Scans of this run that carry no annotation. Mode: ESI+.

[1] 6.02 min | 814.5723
184.0721 ... 12
629.5417 ... 24
673.5119 ... 3
806.5664 ... 100
814.5615 ... 65

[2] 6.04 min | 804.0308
184.0737 ... 56
185.0763 ... 7
186.0786 ... 4
621.4752 ... 10
745.4855 ... 4
782.5692 ... 71
783.5740 ... 100
784.5779 ... 48
804.0389 ... 3

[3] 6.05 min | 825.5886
184.0739 ... 24
367.1977 ... 9
478.3289 ... 100
479.3352 ... 9
550.3276 ... 96
551.3392 ... 9
623.5005 ... 36
661.4200 ... 10
697.4240 ... 41
697.9268 ... 10
712.2666 ... 7
767.5757 ... 13
772.5225 ... 9
785.4346 ... 22
806.5701 ... 59
807.5721 ... 26
808.5751 ... 27
809.5737 ... 19

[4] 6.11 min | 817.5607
184.0741 ... 14
758.5677 ... 8
759.5726 ... 100

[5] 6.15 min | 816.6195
184.0731 ... 15
758.5675 ... 100
782.5695 ... 3

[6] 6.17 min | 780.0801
146.9821 ... 4
184.0737 ... 46
185.0760 ... 5
575.5060 ... 8
597.4818 ... 27
721.4724 ... 41
758.5674 ... 66
759.5710 ... 100
760.5704 ... 51

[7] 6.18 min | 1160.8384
184.0715 ... 9
597.4865 ... 4
621.4797 ... 4
721.4822 ... 10
758.5695 ... 66
759.5765 ... 29
780.5519 ... 100
781.5561 ... 60
782.5621 ... 36
783.5632 ... 12
783.5910 ... 3
804.5546 ... 45
805.5490 ... 31
1160.8374 ... 86

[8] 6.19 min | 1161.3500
184.0730 ... 17
597.4860 ... 4
721.4819 ... 7
722.4716 ... 5
758.5682 ... 93
759.5682 ... 53
760.5779 ... 15
780.5496 ... 80
781.5569 ... 69
782.5652 ... 100
783.5465 ... 6
783.5779 ... 22
784.5618 ... 7
804.5450 ... 34
805.5485 ... 25
806.5341 ... 5
806.5646 ... 21
1161.3434 ... 77

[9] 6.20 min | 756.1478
125.0003 ... 4
184.0730 ... 100
185.0747 ... 10
731.6052 ... 4
738.5881 ... 8
753.5771 ... 3

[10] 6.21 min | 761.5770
124.9997 ... 1
184.0730 ... 23
185.0761 ... 11
186.0777 ... 9
187.0807 ... 1
759.1455 ... 1
761.5760 ... 100

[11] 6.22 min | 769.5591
184.0733 ... 28
597.4854 ... 10
721.4758 ... 14
758.5688 ... 100
759.5718 ... 13

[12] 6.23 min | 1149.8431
184.0729 ... 11
758.5680 ... 100
759.5737 ... 85
760.5724 ... 16
780.5547 ... 24
781.5553 ... 32
782.5640 ... 34
783.5692 ... 13
784.5852 ... 11
1149.8389 ... 40

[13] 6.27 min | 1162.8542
184.0718 ... 17
746.5586 ... 10
747.5578 ... 9
748.5909 ... 6
758.5676 ... 73
759.5720 ... 30
761.5958 ... 5
780.5508 ... 11
781.5374 ... 11
782.5676 ... 16
783.5525 ... 8
784.5797 ... 100
785.5851 ... 33
786.5878 ... 8
806.5690 ... 10
807.5527 ... 12
808.5836 ... 20
809.5839 ... 10

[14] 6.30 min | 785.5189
86.0982 ... 4
125.0003 ... 9
184.0728 ... 100
184.9612 ... 3
185.0752 ... 42
523.3580 ... 4
783.0828 ... 18

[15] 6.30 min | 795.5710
184.0727 ... 18
623.5018 ... 11
747.4927 ... 13
784.5854 ... 100
785.5881 ... 11
795.5782 ... 30

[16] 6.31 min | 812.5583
184.0737 ... 24
185.0762 ... 9
186.0766 ... 7
341.3056 ... 8
627.5340 ... 100
629.4921 ... 11
671.4998 ... 3
753.4801 ... 62

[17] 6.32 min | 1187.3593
184.0730 ... 5
747.4938 ... 5
782.5702 ... 5
784.5850 ... 70
785.5877 ... 12
806.5658 ... 100
807.5679 ... 16
808.5820 ... 8
809.5832 ... 4
1187.3639 ... 51

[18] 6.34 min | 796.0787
184.0734 ... 76
623.5004 ... 10
624.5036 ... 7
747.4927 ... 12
748.4955 ... 10
784.5830 ... 100
785.5875 ... 81
786.5872 ... 4
790.5697 ... 13
796.0754 ... 23

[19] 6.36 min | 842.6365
184.0730 ... 11
784.5837 ... 100
842.6348 ... 23

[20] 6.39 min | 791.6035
184.0729 ... 45
185.0768 ... 6
649.5166 ... 6
650.5210 ... 100

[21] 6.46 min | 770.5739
184.0734 ... 10
185.0771 ... 3
579.5354 ... 15
580.5385 ... 22
581.5395 ... 100
753.5536 ... 13

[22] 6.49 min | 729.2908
184.0731 ... 100

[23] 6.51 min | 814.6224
184.0728 ... 29
185.0772 ... 3
186.0772 ... 5
629.5452 ... 11
631.5034 ... 23
755.4955 ... 100
758.5671 ... 76

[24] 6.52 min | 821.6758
184.0732 ... 27
185.0762 ... 5
186.0771 ... 3
734.5655 ... 100
763.5911 ... 8

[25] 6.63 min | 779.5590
184.0740 ... 10
478.3293 ... 45
504.3442 ... 51
577.5195 ... 20
580.5433 ... 25
596.5380 ... 64
610.5211 ... 7
638.4238 ... 5
638.5379 ... 6
651.4387 ... 22
666.2847 ... 6
720.5276 ... 100
739.4644 ... 7
744.6239 ... 5
760.5851 ... 34
761.5909 ... 14

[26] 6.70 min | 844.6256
184.0737 ... 11
786.5992 ... 100

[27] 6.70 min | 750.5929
203.1787 ... 5
269.2265 ... 4
292.3002 ... 4
361.2740 ... 100
364.2614 ... 10
387.2899 ... 25
390.2768 ... 82
464.3116 ... 3
484.2828 ... 13
609.5238 ... 56
732.5363 ... 8

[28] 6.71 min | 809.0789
146.9803 ... 15
184.0733 ... 35
467.2520 ... 5
603.5386 ... 32
604.5441 ... 9
625.5157 ... 80
626.5167 ... 39
649.5058 ... 5
749.5054 ... 100
750.4877 ... 11
750.5134 ... 34
761.6017 ... 6
786.5947 ... 35
788.5962 ... 10
788.6204 ... 6
789.6139 ... 9
807.5720 ... 5
809.0824 ... 51

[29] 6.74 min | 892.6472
184.0713 ... 11
506.3629 ... 4
568.5799 ... 4
697.4565 ... 5
810.5894 ... 22
832.5614 ... 11
834.6025 ... 100

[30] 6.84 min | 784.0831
184.0730 ... 100
185.0759 ... 8
601.5023 ... 3
759.5970 ... 5
782.5557 ... 5
784.0739 ... 7

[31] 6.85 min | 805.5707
184.0739 ... 13
185.0776 ... 3
186.0768 ... 1
413.2603 ... 1
414.2682 ... 2
502.3315 ... 3
506.3630 ... 3
622.5385 ... 5
663.4395 ... 2
718.5759 ... 15
745.5041 ... 1
745.5677 ... 1
746.5212 ... 10
747.5952 ... 1
747.6438 ... 1
774.5854 ... 1
786.6090 ... 2
805.5820 ... 100

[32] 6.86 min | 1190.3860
184.0740 ... 4
626.5396 ... 3
760.5963 ... 2
782.5507 ... 2
784.5608 ... 3
785.6331 ... 2
786.6017 ... 38
787.5869 ... 2
787.6362 ... 4
796.5948 ... 9
797.5760 ... 4
807.6310 ... 4
808.5798 ... 59
809.5740 ... 8
825.6346 ... 2
834.5900 ... 3
835.5847 ... 3
1190.3713 ... 100

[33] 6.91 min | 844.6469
184.0728 ... 12
786.5978 ... 100
844.6387 ... 45

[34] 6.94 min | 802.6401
184.0723 ... 27
185.0757 ... 4
744.5878 ... 100
768.5881 ... 4
769.5928 ... 4
770.5963 ... 4
775.6058 ... 3

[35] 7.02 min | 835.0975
146.9808 ... 11
184.0715 ... 16
629.5461 ... 18
630.5482 ... 13
651.5284 ... 98
652.5332 ... 73
747.6086 ... 9
775.5245 ... 100
776.5248 ... 95
833.5945 ... 4
835.0904 ... 54

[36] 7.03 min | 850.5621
184.0722 ... 16
762.5985 ... 14
763.6019 ... 100
791.5009 ... 7

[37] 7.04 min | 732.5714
184.0734 ... 15
591.5327 ... 34
732.5820 ... 100

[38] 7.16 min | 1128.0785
574.5148 ... 52
575.5185 ... 100
576.5224 ... 52

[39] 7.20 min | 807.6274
579.5333 ... 11
624.5667 ... 9
720.5482 ... 8
748.5586 ... 18
807.6330 ... 100

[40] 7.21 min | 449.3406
59.0638 ... 75
366.1794 ... 5
449.3401 ... 100

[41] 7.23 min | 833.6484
650.5815 ... 11
774.5722 ... 20
833.6445 ... 100

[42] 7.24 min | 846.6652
184.0727 ... 45
788.6138 ... 100

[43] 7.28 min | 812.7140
125.0003 ... 6
184.0728 ... 100
185.0755 ... 42
794.6593 ... 21
810.0694 ... 10

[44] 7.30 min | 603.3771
88.1131 ... 100
89.1171 ... 28
89.1269 ... 5
279.1097 ... 13
603.3782 ... 18

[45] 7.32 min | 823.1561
184.0739 ... 100
185.0776 ... 8
639.5910 ... 13
640.5945 ... 7
750.5852 ... 6
763.5859 ... 21
764.5520 ... 7
764.5893 ... 10
777.5366 ... 6
809.6395 ... 31
810.6020 ... 16
810.6616 ... 7
811.5919 ... 13
811.6682 ... 21
812.6273 ... 6
812.6526 ... 8
812.6891 ... 8
821.0335 ... 6

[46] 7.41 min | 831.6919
184.0735 ... 20
773.6464 ... 12
813.6853 ... 1
831.6902 ... 100

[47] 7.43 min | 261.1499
88.1138 ... 5
98.9757 ... 100
99.9777 ... 32
140.0026 ... 20
141.0048 ... 27
149.0247 ... 4
158.9909 ... 8
159.0019 ... 6
159.0305 ... 16
159.9984 ... 12
160.0354 ... 45
177.0822 ... 4
200.0628 ... 16
201.0238 ... 8
201.0641 ... 15
201.1233 ... 10
219.1240 ... 7
226.1902 ... 16

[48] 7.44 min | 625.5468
59.0635 ... 38
60.0647 ... 1
88.1128 ... 1
102.1273 ... 1
235.1169 ... 2
264.2655 ... 2
328.2624 ... 1
380.2915 ... 1
464.3857 ... 1
531.5286 ... 2
548.5331 ... 5
549.5425 ... 3
566.5507 ... 4
567.5607 ... 2
590.5150 ... 4
625.5479 ... 100

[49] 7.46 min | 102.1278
57.0751 ... 1
58.0680 ... 3
60.0481 ... 38
60.0843 ... 39
74.0990 ... 2
102.1294 ... 100

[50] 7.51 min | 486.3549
88.1130 ... 44
137.0969 ... 2
165.0905 ... 32
399.2198 ... 6
429.3465 ... 5
429.3690 ... 5
469.1945 ... 16
486.3511 ... 100

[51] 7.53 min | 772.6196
184.0728 ... 14
631.5662 ... 11
770.1383 ... 1
770.1595 ... 1
772.6174 ... 100

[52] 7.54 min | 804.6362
142.1320 ... 1
184.0723 ... 4
413.2646 ... 21
414.2688 ... 22
621.4814 ... 2
663.5634 ... 1
744.4464 ... 1
745.4825 ... 2
745.5735 ... 1
746.6075 ... 1
787.6625 ... 2
799.6705 ... 1
804.6294 ... 100

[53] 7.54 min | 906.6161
184.0730 ... 2
638.5917 ... 2
762.5769 ... 13
821.6440 ... 47
824.6566 ... 2
848.6473 ... 39
906.6227 ... 100

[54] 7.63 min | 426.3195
81.0675 ... 1
86.0990 ... 2
88.1121 ... 1
136.9298 ... 2
162.9469 ... 16
184.0717 ... 1
222.0198 ... 6
240.0376 ... 2
264.2678 ... 13
374.3545 ... 1
374.4009 ... 1
396.7839 ... 1
404.3186 ... 2
408.3075 ... 1
415.9836 ... 1
417.3127 ... 21
417.8150 ... 1
426.3179 ... 100

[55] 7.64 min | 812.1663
184.0733 ... 55
626.5773 ... 10
627.5879 ... 6
628.5786 ... 4
629.5467 ... 4
652.5843 ... 7
653.6014 ... 8
750.5681 ... 15
751.5836 ... 14
752.5796 ... 5
776.5842 ... 12
776.6127 ... 5
777.5869 ... 14
787.6646 ... 76
788.6706 ... 59
789.6688 ... 5
809.6441 ... 100
810.6441 ... 78

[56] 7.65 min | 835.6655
652.5965 ... 11
776.5884 ... 20
832.9897 ... 1
835.6595 ... 100

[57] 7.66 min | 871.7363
184.0728 ... 14
813.6799 ... 100
871.7323 ... 19

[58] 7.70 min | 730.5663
294.3170 ... 1
311.2606 ... 1
339.2890 ... 34
392.2904 ... 14
420.3185 ... 2
462.3029 ... 2
589.5524 ... 9
712.5687 ... 1
730.5707 ... 100

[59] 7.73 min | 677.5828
59.0632 ... 16
379.2878 ... 1
380.2872 ... 1
413.2661 ... 1
579.5340 ... 24
617.1923 ... 2
660.5357 ... 1
675.4148 ... 1
677.5806 ... 100

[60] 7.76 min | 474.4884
89.0630 ... 12
107.0715 ... 33
275.2594 ... 14
289.2710 ... 20
414.2714 ... 14
414.3179 ... 10
457.4702 ... 32
474.4878 ... 100

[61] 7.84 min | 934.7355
184.0737 ... 7
849.6801 ... 9
876.6818 ... 100
934.7359 ... 22

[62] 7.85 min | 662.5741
271.2460 ... 2
289.2519 ... 6
313.2701 ... 5
337.2712 ... 14
339.2868 ... 38
363.2869 ... 20
365.3104 ... 3
389.2997 ... 3
627.5302 ... 64
644.6217 ... 3
645.5413 ... 46
662.5704 ... 100

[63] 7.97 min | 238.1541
77.0433 ... 4
84.0854 ... 36
88.1132 ... 100
112.0508 ... 7
126.1040 ... 5
137.0375 ... 5
137.0598 ... 8
154.0631 ... 14
154.0986 ... 16
165.0906 ... 15
194.0911 ... 6
196.1096 ... 33
196.1455 ... 58
196.1810 ... 6
221.0852 ... 3
221.1468 ... 70
221.1643 ... 46
222.1263 ... 7

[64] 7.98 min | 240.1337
84.0793 ... 6
85.0414 ... 25
106.0372 ... 3
113.0667 ... 2
114.0300 ... 3
127.0870 ... 56
149.0238 ... 3
153.1067 ... 5
156.0775 ... 8
164.0865 ... 3
180.9808 ... 2
195.1219 ... 4
198.0919 ... 9
198.1289 ... 12
223.1105 ... 5
223.1283 ... 2
223.1451 ... 5
240.1351 ... 100

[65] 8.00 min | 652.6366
59.0626 ... 6
88.1136 ... 2
263.2379 ... 5
311.3152 ... 2
312.3249 ... 4
343.3563 ... 2
355.2856 ... 45
379.2800 ... 9
407.3228 ... 3
435.3485 ... 26
519.4395 ... 20
547.4576 ... 3
565.5751 ... 3
575.5075 ... 10
576.5713 ... 2
634.6140 ... 10
643.5375 ... 5
652.6456 ... 100

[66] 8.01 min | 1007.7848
413.2646 ... 60
616.5635 ... 9
617.5114 ... 100
617.5906 ... 5
643.5301 ... 5
837.6764 ... 5
920.7040 ... 3
922.6526 ... 11
925.7109 ... 4
947.6595 ... 7
1007.7855 ... 66

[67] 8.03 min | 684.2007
147.0661 ... 1
207.0323 ... 2
221.0843 ... 4
266.9984 ... 2
281.0516 ... 3
295.1053 ... 1
341.0175 ... 16
355.0699 ... 9
400.9838 ... 2
429.0882 ... 25
489.0536 ... 1
684.2023 ... 100

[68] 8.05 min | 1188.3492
778.6225 ... 9
835.6736 ... 10
837.6719 ... 2
838.6833 ... 10
877.6600 ... 8
878.1562 ... 17
898.6678 ... 10
900.6703 ... 10
924.6777 ... 3
1110.5529 ... 8
1126.6226 ... 9
1128.6616 ... 6
1157.6246 ... 9
1188.3398 ... 100

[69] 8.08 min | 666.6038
88.1129 ... 9
89.1171 ... 2
262.2454 ... 4
311.2944 ... 8
340.2886 ... 4
341.2828 ... 3
366.2940 ... 2
366.3147 ... 3
367.3075 ... 4
369.3457 ... 10
483.3627 ... 2
484.3717 ... 2
621.6162 ... 3
630.5581 ... 3
631.5542 ... 18
648.6293 ... 6
649.5504 ... 11
666.5991 ... 100

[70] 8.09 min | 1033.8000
413.2638 ... 28
642.5768 ... 7
643.5244 ... 100
1033.7971 ... 71

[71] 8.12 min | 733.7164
88.1124 ... 18
184.0696 ... 3
184.0814 ... 1
262.2599 ... 3
264.2682 ... 1
282.2768 ... 1
314.2831 ... 3
343.1722 ... 1
393.3154 ... 1
548.3292 ... 3
592.5309 ... 1
616.1470 ... 2
628.6020 ... 11
635.6475 ... 2
646.6342 ... 10
733.7133 ... 100

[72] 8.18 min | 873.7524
184.0732 ... 13
815.6959 ... 100
873.7439 ... 27

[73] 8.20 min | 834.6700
184.0728 ... 5
269.2251 ... 5
361.2733 ... 96
376.3930 ... 6
474.3705 ... 100
484.2837 ... 15
548.4108 ... 6
651.5906 ... 4
693.6147 ... 82
816.6320 ... 10

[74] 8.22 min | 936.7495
184.0736 ... 6
601.5145 ... 19
619.5302 ... 4
792.6117 ... 6
835.6242 ... 6
838.6807 ... 4
851.6851 ... 42
873.5898 ... 3
876.6768 ... 4
878.6978 ... 100
883.7889 ... 4
919.7978 ... 11
919.8243 ... 4
936.7403 ... 53

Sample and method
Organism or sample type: Homo sapiens
Sample: method: reversed-phase LC-MS, positive mode, QTOF; clinical group: scleroderma, high risk, normal pulmonary pressures; treatment: peak exercise; material: plasma
Data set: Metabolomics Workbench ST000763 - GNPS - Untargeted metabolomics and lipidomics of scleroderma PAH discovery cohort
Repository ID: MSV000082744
